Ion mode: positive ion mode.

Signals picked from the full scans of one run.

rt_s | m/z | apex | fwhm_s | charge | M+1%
885 | 746.536 | 6.3e1 | 10 | 1 | 50
885 | 479.431 | 6.1e1 | 7 | - | -
885 | 606.560 | 4.9e1 | 4 | - | -
885 | 796.492 | 5.0e1 | 8 | - | -
886 | 570.447 | 1.1e2 | 3 | - | -
886 | 453.409 | 6.6e1 | 9 | - | -
886 | 514.428 | 4.9e1 | 5 | - | -
886 | 554.548 | 4.6e1 | 4 | - | -
886 | 584.458 | 6.1e1 | 3 | - | -
886 | 559.387 | 5.2e1 | 4 | - | -
886 | 568.554 | 4.7e1 | 6 | - | -
887 | 496.463 | 9.2e1 | 4 | - | -
887 | 572.456 | 8.7e1 | 4 | - | -
887 | 524.496 | 7.0e1 | 9 | - | -
887 | 529.414 | 5.8e1 | 6 | - | -
887 | 384.197 | 4.9e1 | 8 | - | -
887 | 476.410 | 8.6e1 | 39 | - | -
887 | 541.387 | 7.4e1 | 6 | - | -
887 | 493.447 | 6.2e1 | 7 | - | -
887 | 422.367 | 4.8e1 | 5 | - | -
888 | 284.286 | 1.2e2 | 14 | - | -
888 | 424.364 | 8.0e1 | 26 | - | -
888 | 467.425 | 7.7e1 | 7 | - | -
888 | 512.404 | 6.2e1 | 5 | - | -
888 | 537.495 | 4.7e1 | 8 | - | -
888 | 565.529 | 4.6e1 | 10 | - | -
888 | 265.249 | 1.5e2 | 15 | - | -
888 | 352.171 | 1.2e2 | 14 | 1 | 30
888 | 282.685 | 6.7e1 | 13 | - | -
888 | 507.458 | 6.0e1 | 13 | - | -
888 | 408.346 | 5.9e1 | 6 | - | -
888 | 620.579 | 5.3e1 | 7 | - | -
889 | 516.432 | 7.7e1 | 4 | - | -
889 | 606.573 | 6.0e1 | 4 | - | -
889 | 622.598 | 5.2e1 | 5 | 1 | 47
889 | 485.365 | 4.7e1 | 4 | - | -
890 | 563.528 | 1.0e2 | 13 | - | -
890 | 440.408 | 9.1e1 | 13 | - | -
890 | 502.423 | 8.2e1 | 7 | - | -
890 | 503.422 | 4.9e1 | 6 | - | -
890 | 738.455 | 4.9e1 | 4 | - | -
890 | 578.541 | 7.5e1 | 17 | - | -
890 | 498.392 | 6.9e1 | 7 | - | -
890 | 491.427 | 6.2e1 | 8 | - | -
891 | 496.453 | 1.4e2 | 3 | - | -
891 | 566.536 | 7.8e1 | 15 | - | -
891 | 488.409 | 7.4e1 | 7 | - | -
891 | 697.255 | 5.3e1 | 10 | - | -
891 | 659.481 | 5.0e1 | 7 | - | -
891 | 439.383 | 4.6e1 | 8 | - | -
891 | 536.495 | 9.3e1 | 7 | - | -
891 | 141.983 | 7.8e1 | 42 | - | -
891 | 462.396 | 6.4e1 | 13 | - | -
891 | 477.404 | 5.7e1 | 9 | - | -
891 | 582.572 | 5.4e1 | 8 | - | -
892 | 509.470 | 6.2e1 | 15 | - | -
892 | 590.538 | 6.2e1 | 13 | - | -
892 | 606.567 | 6.0e1 | 3 | - | -
892 | 762.453 | 5.8e1 | 4 | - | -
892 | 539.506 | 5.1e1 | 7 | - | -
892 | 379.299 | 4.9e1 | 27 | - | -
893 | 270.274 | 1.2e2 | 6 | - | -
893 | 639.260 | 1.1e2 | 16 | 1 | 42
893 | 530.453 | 8.5e1 | 11 | - | -
893 | 556.441 | 8.3e1 | 20 | - | -
893 | 498.487 | 6.8e1 | 10 | 1 | 28
893 | 247.240 | 5.1e1 | 9 | - | -
893 | 423.340 | 5.0e1 | 5 | - | -
893 | 600.445 | 9.6e1 | 6 | - | -
893 | 594.565 | 7.3e1 | 6 | - | -
893 | 584.465 | 6.9e1 | 10 | - | -
893 | 513.407 | 4.7e1 | 4 | - | -
893 | 779.497 | 4.6e1 | 5 | - | -
894 | 562.510 | 8.8e1 | 20 | - | -
894 | 335.267 | 5.4e1 | 3 | - | -
894 | 144.982 | 5.2e1 | 23 | - | -
894 | 557.455 | 4.6e1 | 4 | - | -
894 | 437.360 | 4.6e1 | 3 | - | -
894 | 223.987 | 8.8e1 | 13 | - | -
894 | 516.441 | 7.9e1 | 5 | - | -
894 | 495.457 | 7.6e1 | 9 | - | -
894 | 141.985 | 7.6e1 | 5 | - | -
894 | 618.574 | 5.6e1 | 11 | - | -
894 | 697.270 | 5.2e1 | 5 | - | -
895 | 542.437 | 1.0e2 | 7 | - | -
895 | 581.401 | 9.0e1 | 7 | - | -
895 | 552.522 | 8.7e1 | 10 | - | -
895 | 474.399 | 4.7e1 | 5 | - | -
896 | 606.574 | 7.7e1 | 9 | 1 | 43
896 | 512.400 | 6.6e1 | 5 | - | -
896 | 571.458 | 5.9e1 | 4 | - | -
896 | 354.165 | 5.0e1 | 5 | - | -
896 | 537.500 | 4.7e1 | 5 | - | -
896 | 532.467 | 1.0e2 | 17 | - | -
896 | 576.524 | 8.9e1 | 6 | 1 | 54
896 | 519.455 | 6.8e1 | 13 | - | -
896 | 284.911 | 6.5e1 | 9 | - | -
896 | 568.553 | 6.4e1 | 7 | - | -
896 | 559.469 | 5.2e1 | 6 | - | -
896 | 428.413 | 4.9e1 | 23 | - | -
